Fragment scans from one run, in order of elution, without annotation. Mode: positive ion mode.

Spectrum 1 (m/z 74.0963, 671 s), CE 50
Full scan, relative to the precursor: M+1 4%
m/z|height
46.0650|0.110
74.0964|1.000

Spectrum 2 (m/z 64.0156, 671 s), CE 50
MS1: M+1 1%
m/z|height
41.0080|1.000

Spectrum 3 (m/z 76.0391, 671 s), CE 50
m/z|height
42.3156|0.606
76.0392|1.000

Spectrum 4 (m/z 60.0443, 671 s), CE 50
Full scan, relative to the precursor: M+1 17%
m/z|height
42.0338|0.020
43.0178|0.340
60.0443|1.000

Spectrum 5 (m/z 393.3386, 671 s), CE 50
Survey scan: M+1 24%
m/z|height
113.8827|0.131
151.1629|0.147
236.1434|0.133
251.1656|0.256
322.2517|1.000

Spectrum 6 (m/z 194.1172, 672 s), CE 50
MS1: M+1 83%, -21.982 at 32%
m/z|height
58.0651|0.281
107.0491|0.365
135.0440|1.000
194.1171|0.657

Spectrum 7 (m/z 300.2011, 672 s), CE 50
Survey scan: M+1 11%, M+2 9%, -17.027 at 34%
m/z|height
54.4981|0.815
118.7301|1.000

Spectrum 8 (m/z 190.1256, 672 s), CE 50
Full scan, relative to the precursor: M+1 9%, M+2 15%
m/z|height
45.6079|0.515
190.1266|1.000

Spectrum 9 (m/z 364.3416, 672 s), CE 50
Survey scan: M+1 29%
m/z|height
51.2701|0.946
119.7894|0.773
120.5833|0.901
137.0237|0.818
144.3602|0.853
170.0104|0.822
265.4950|0.944
293.7391|1.000

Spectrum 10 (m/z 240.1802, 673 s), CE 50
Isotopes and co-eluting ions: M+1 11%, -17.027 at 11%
m/z|height
75.8842|0.943
80.0358|1.000
131.9102|0.972
156.1285|0.966

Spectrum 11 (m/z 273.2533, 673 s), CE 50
m/z|height
87.0125|0.599
155.0782|0.594
167.0729|0.663
180.0804|1.000

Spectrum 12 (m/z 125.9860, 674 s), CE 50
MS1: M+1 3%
m/z|height
75.8506|0.417
84.9598|0.544
85.5114|0.401
108.0445|1.000
110.7529|0.387
114.4423|0.385

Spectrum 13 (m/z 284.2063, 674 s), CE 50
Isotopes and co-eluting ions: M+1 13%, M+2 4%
m/z|height
72.6027|0.871
91.0785|0.884
115.6579|0.873
184.2667|0.909
268.3420|1.000

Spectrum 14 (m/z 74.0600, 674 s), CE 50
m/z|height
46.0651|1.000
74.0602|0.053

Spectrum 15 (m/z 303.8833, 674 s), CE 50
m/z|height
58.0650|0.357
91.0542|1.000
208.8812|0.064
212.2381|0.262

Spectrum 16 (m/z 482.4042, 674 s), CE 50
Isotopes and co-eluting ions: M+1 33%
m/z|height
60.1044|0.741
72.7155|1.000
85.6467|0.867
87.9090|0.748
191.1397|0.788
283.7675|0.914

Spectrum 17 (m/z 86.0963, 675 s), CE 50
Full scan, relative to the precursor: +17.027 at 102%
m/z|height
40.5717|0.288
86.0966|1.000

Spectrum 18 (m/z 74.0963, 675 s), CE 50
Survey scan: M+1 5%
m/z|height
46.0651|0.101
74.0964|1.000

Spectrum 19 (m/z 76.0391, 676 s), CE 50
m/z|height
44.3206|0.610
47.7858|0.458
76.0393|1.000

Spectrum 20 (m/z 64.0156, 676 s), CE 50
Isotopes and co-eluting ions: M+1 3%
m/z|height
43.8605|1.000
48.1302|0.874
49.7611|0.972
51.6623|0.943
53.0305|0.915
56.7918|0.972
58.7011|0.871
60.9824|0.893

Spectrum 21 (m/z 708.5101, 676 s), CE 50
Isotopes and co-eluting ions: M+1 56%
m/z|height
95.9615|0.350
151.0399|0.416
327.0771|0.650
342.3486|0.370
383.1357|0.383
439.2076|0.453
495.2683|1.000
551.3248|0.503

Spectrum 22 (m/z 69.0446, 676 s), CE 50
m/z|height
60.0641|0.100
69.0447|1.000

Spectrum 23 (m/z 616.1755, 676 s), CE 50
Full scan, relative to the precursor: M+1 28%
m/z|height
72.0721|0.337
403.7414|0.299
497.1427|0.438
498.1567|0.550
557.1671|0.843
616.1733|1.000

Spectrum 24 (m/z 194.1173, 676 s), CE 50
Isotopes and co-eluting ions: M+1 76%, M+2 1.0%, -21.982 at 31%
m/z|height
58.0651|0.394
107.0493|0.245
135.0439|1.000
194.1169|0.683

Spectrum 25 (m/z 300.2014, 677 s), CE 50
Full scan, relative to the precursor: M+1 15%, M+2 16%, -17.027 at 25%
m/z|height
53.9262|0.669
54.0285|0.621
54.7808|0.745
59.3895|0.670
89.0597|1.000
139.4041|0.714
169.6409|0.727
219.6789|0.690

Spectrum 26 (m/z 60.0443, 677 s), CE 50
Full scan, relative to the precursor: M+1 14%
m/z|height
42.0338|0.022
43.0178|0.402
60.0443|1.000

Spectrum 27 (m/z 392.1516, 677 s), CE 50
m/z|height
63.7359|0.780
80.9299|0.797
92.3927|0.709
167.8106|0.826
185.3405|0.770
347.0923|1.000

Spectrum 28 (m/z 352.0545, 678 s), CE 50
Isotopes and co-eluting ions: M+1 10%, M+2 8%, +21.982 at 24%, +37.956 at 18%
m/z|height
71.2133|1.000
96.4264|0.907
103.4972|0.943
120.0038|0.943
174.0337|0.938
251.4098|0.906
314.9391|0.877

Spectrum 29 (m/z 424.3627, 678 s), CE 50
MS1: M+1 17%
m/z|height
56.9085|0.859
94.0707|1.000
148.0291|0.881

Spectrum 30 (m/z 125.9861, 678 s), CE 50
m/z|height
83.9085|0.304
84.9597|0.318
108.0447|1.000

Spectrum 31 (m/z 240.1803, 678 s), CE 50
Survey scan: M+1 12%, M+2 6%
m/z|height
51.3924|0.920
54.9228|1.000
68.5912|0.908
69.7519|0.790
78.3343|0.810
93.0544|0.914
128.6444|0.841
225.5060|0.829

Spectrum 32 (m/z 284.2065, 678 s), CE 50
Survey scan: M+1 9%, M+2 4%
m/z|height
67.8842|0.826
109.8719|1.000
169.9761|0.829
258.8424|0.915

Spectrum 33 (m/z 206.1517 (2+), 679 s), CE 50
m/z|height
58.0651|0.536
65.3802|0.259
66.2494|0.213
70.0654|0.210
74.7838|0.257
84.0810|0.760
93.6798|0.194
206.1523|1.000
241.1575|0.208
321.7595|0.245

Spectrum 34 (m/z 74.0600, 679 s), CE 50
m/z|height
46.0651|1.000
74.0601|0.061

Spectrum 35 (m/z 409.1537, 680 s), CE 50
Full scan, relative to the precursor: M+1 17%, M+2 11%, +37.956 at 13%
m/z|height
83.0969|0.882
106.9232|1.000
306.8479|0.810
372.6925|0.974

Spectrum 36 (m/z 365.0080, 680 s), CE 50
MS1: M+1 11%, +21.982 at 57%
m/z|height
57.3498|0.830
64.2009|0.792
76.0647|0.990
130.7514|0.916
285.2682|0.931
354.1762|1.000

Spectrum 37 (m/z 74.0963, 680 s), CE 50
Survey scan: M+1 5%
m/z|height
46.0651|0.107
74.0964|1.000

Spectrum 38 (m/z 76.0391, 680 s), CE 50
m/z|height
43.6931|0.397
55.4284|0.458
71.3842|0.438
76.0394|1.000

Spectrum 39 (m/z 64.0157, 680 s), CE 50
m/z|height
41.7253|0.873
44.9664|1.000
45.6644|0.862
45.9839|0.896
48.3209|0.907
49.6586|0.910
50.7728|0.909
52.0050|0.908
53.5758|0.876
60.4413|0.985

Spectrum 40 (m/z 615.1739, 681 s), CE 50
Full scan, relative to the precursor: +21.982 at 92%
m/z|height
88.9478|1.000
103.0398|0.754
112.0938|0.780

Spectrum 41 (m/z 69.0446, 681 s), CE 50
m/z|height
58.1655|0.100
69.0446|1.000

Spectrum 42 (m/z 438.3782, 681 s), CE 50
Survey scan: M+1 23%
m/z|height
69.2435|0.767
69.4891|0.875
88.9677|1.000
183.2113|0.782

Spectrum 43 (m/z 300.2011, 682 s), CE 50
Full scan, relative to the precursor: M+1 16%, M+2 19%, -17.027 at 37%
m/z|height
55.0613|0.963
78.7601|0.803
123.0617|1.000
129.2700|0.981
151.3367|0.764
227.6138|0.837

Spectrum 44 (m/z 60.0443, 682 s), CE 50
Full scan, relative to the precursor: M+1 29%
m/z|height
42.0338|0.018
43.0178|0.359
60.0443|1.000

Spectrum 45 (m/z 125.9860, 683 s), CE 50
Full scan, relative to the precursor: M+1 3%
m/z|height
55.0182|0.423
80.0492|0.515
85.9784|0.392
108.0445|1.000

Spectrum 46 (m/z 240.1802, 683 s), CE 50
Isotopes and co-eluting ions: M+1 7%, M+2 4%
m/z|height
56.3627|0.718
60.5494|0.628
67.9230|0.608
100.5287|1.000
186.6342|0.618
236.8681|0.728

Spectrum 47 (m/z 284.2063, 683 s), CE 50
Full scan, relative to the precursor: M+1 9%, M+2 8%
m/z|height
55.7690|0.731
69.9710|0.871
70.2678|0.692
111.5713|0.738
119.5367|0.822
154.2153|0.759
216.6724|0.734
254.8784|1.000

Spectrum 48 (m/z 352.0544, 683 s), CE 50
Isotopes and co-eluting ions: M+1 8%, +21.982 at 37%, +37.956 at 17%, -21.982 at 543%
m/z|height
75.6719|0.853
107.4475|0.930
116.4522|0.881
169.0796|0.974
238.3496|0.970
257.2843|1.000

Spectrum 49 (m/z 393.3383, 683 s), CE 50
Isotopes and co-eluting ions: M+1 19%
m/z|height
219.0043|0.140
251.1673|0.225
321.2595|0.140
322.2522|1.000

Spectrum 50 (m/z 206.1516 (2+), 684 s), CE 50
m/z|height
58.0650|0.307
60.0808|0.084
70.0649|0.229
84.0807|0.462
124.0765|0.041
132.0435|0.036
183.1500|0.058
184.1564|0.053
206.1518|1.000
241.1547|0.100

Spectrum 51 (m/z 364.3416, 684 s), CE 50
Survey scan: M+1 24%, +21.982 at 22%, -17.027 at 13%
m/z|height
65.6057|0.860
88.7369|1.000
149.5822|0.954
260.9821|0.943

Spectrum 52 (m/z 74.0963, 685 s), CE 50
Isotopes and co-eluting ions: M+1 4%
m/z|height
46.0651|0.103
74.0964|1.000

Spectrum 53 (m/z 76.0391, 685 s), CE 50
m/z|height
43.0858|0.884
46.5908|0.984
71.1056|0.782
76.0390|1.000

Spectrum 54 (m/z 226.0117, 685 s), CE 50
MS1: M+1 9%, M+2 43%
m/z|height
63.7856|1.000
78.2449|0.991
194.3895|0.934

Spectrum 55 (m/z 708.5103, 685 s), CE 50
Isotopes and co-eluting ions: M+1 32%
m/z|height
327.0781|0.667
383.1431|0.543
495.2662|1.000
551.3271|0.613
612.3411|0.329

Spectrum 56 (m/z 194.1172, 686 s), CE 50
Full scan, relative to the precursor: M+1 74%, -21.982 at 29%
m/z|height
58.0652|0.284
107.0496|0.214
135.0440|1.000
136.0081|0.076
194.1173|0.536

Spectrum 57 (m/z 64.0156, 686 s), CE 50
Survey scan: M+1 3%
m/z|height
41.1819|0.816
46.2064|0.791
47.7557|1.000
50.7603|0.781
58.1228|0.681

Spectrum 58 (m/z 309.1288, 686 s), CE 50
m/z|height
59.0492|0.743
69.9395|0.379
76.0216|0.957
84.0447|0.739
126.0551|0.971
138.0553|1.000
199.1396|0.473

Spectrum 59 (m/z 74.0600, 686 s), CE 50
m/z|height
46.0651|1.000
74.0600|0.067

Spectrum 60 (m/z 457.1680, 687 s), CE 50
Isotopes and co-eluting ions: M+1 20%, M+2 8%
m/z|height
127.0328|1.000
240.0891|0.351
245.1050|0.356
310.1146|0.562
326.1128|0.524
361.9980|0.380

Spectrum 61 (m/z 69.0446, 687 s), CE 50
m/z|height
43.2419|0.105
48.2103|0.096
59.6168|0.100
65.1644|0.105
69.0448|1.000

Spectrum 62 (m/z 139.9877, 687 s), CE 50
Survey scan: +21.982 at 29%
m/z|height
57.9349|0.516
116.9723|1.000
139.9879|0.478

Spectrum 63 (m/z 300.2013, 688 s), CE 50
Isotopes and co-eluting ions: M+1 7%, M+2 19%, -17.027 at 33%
m/z|height
93.8747|1.000
184.9833|1.000

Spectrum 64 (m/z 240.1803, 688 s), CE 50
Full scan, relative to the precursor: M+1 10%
m/z|height
50.2989|0.792
134.8362|1.000

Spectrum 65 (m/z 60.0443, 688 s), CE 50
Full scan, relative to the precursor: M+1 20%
m/z|height
42.0337|0.015
43.0178|0.328
44.1904|0.011
60.0443|1.000

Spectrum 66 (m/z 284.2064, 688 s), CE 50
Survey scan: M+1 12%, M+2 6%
m/z|height
51.1365|0.815
51.1482|1.000
118.0180|0.821
146.0807|0.812
192.1549|0.887
225.5641|0.925

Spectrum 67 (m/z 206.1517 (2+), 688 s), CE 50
m/z|height
58.0650|0.260
60.0807|0.087
70.0650|0.146
84.0806|0.366
128.1067|0.031
138.0913|0.043
183.1481|0.030
184.1569|0.059
206.1518|1.000
241.1548|0.089

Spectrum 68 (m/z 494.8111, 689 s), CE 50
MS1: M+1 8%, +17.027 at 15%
m/z|height
61.0972|0.799
61.7620|0.910
68.7464|1.000
197.2339|0.899
271.6480|0.786
318.7918|0.826
439.5921|0.860
483.4143|0.941

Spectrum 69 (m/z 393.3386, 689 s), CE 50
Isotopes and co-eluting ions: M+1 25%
m/z|height
51.1954|0.173
54.3286|0.168
66.6016|0.187
140.7927|0.162
233.9330|0.190
251.1663|0.197
322.2532|1.000

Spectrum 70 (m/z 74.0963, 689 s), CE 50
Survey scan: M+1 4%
m/z|height
46.0651|0.099
74.0964|1.000

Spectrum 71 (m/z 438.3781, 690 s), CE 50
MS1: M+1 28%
m/z|height
89.0594|1.000
97.0968|0.657
136.9237|0.733
271.1159|0.787
332.1895|0.879

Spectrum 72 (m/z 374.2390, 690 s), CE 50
m/z|height
68.7605|0.928
84.7767|0.787
96.2317|0.898
123.4817|1.000
357.7592|0.878

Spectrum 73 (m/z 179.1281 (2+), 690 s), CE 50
m/z|height
56.4785|0.592
62.2634|0.577
63.1482|0.613
84.0811|1.000
129.7288|0.639
131.6001|0.563
209.7868|0.578

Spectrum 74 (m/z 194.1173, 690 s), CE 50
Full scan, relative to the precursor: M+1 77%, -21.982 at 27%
m/z|height
58.0650|0.296
107.0492|0.218
135.0440|1.000
194.1173|0.459

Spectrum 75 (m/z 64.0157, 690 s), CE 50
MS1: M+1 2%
m/z|height
53.9252|1.000

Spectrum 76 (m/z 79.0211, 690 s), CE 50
m/z|height
63.9976|0.348
79.0213|1.000

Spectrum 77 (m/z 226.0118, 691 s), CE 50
m/z|height
51.6753|0.884
53.1440|0.966
72.2680|1.000
152.0607|0.927

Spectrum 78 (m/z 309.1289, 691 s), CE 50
m/z|height
59.0491|1.000
72.8700|0.733
75.6091|0.740
128.5632|0.697

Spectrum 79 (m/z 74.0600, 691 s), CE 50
m/z|height
46.0651|1.000
74.0600|0.049

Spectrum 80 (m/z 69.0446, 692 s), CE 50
m/z|height
44.2557|0.091
69.0447|1.000

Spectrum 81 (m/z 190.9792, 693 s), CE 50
m/z|height
46.6063|0.964
59.4662|0.986
78.7214|0.963
122.7708|1.000

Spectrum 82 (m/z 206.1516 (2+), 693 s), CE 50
m/z|height
58.0651|0.274
60.0808|0.096
70.0651|0.144
84.0807|0.312
128.1070|0.030
138.0915|0.035
183.1495|0.031
184.1564|0.042
206.1520|1.000
241.1547|0.092

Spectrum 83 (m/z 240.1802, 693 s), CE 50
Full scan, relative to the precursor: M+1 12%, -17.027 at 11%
m/z|height
50.9334|0.979
59.2865|0.994
63.2788|0.834
66.6866|0.945
209.9501|0.897
228.3709|1.000

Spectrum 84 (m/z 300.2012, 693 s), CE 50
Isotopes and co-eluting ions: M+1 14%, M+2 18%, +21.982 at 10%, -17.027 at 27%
m/z|height
66.0706|1.000
77.8066|0.753
139.4134|0.896
144.6918|0.740
173.7632|0.946

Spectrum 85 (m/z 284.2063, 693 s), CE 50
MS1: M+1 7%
m/z|height
51.1541|0.857
54.6597|1.000
87.7115|0.862
120.8028|0.903
143.3502|0.876
161.6725|0.812

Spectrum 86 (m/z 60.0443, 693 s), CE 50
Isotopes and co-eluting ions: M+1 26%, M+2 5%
m/z|height
42.0337|0.019
43.0178|0.334
60.0444|1.000

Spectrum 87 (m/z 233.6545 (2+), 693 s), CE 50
m/z|height
62.6152|0.603
70.0653|1.000
74.9098|0.671
74.9400|0.800
111.7564|0.727
141.4733|0.668
156.2228|0.635
226.2398|0.694
343.9604|0.704

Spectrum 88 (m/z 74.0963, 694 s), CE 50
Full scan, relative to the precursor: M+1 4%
m/z|height
46.0651|0.101
74.0964|1.000

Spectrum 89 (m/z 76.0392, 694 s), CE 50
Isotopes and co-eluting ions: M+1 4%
m/z|height
71.7976|0.597
76.0397|1.000

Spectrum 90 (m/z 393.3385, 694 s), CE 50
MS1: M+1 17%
m/z|height
55.6831|0.173
64.1709|0.169
73.0810|0.175
76.9894|0.182
87.7233|0.171
322.2541|1.000

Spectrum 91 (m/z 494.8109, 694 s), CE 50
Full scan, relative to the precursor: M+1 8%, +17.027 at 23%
m/z|height
55.2265|0.984
64.0893|0.988
120.6487|1.000
203.1051|0.946

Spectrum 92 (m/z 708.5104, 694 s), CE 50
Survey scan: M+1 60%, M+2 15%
m/z|height
95.1265|0.320
327.0766|0.566
439.2038|0.587
495.2672|1.000
551.3333|0.690
621.4413|0.329

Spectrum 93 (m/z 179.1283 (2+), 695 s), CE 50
m/z|height
67.0542|0.185
70.0650|0.444
84.0807|1.000
147.6125|0.262
152.0709|0.249
163.8991|0.110
179.1285|0.419
183.1497|0.117
228.1720|0.270
229.1541|0.261

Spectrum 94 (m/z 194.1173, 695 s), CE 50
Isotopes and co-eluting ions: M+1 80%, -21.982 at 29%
m/z|height
58.0652|0.283
107.0496|0.203
135.0439|1.000
194.1174|0.742

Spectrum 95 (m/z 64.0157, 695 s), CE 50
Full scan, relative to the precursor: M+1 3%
m/z|height
43.7156|1.000

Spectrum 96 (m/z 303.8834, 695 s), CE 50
m/z|height
58.0651|0.361
91.0541|1.000
212.2381|0.229
216.1345|0.042

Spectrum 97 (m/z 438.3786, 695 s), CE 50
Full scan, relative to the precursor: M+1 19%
m/z|height
82.3665|0.928
97.1541|0.857
232.0990|1.000

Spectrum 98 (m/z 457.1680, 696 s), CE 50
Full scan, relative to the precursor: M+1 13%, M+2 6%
m/z|height
58.0652|1.000
61.0839|0.527
87.0915|0.524
127.0326|0.755
310.1161|0.694
326.1106|0.738
404.9508|0.518

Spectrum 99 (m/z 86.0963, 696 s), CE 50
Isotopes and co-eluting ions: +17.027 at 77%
m/z|height
69.0701|0.352
86.0966|1.000

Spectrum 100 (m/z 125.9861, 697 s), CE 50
m/z|height
84.9594|0.471
108.0446|1.000
113.9633|0.453

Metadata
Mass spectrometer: Thermo Orbitrap Exploris 240
Run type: pooled QC
This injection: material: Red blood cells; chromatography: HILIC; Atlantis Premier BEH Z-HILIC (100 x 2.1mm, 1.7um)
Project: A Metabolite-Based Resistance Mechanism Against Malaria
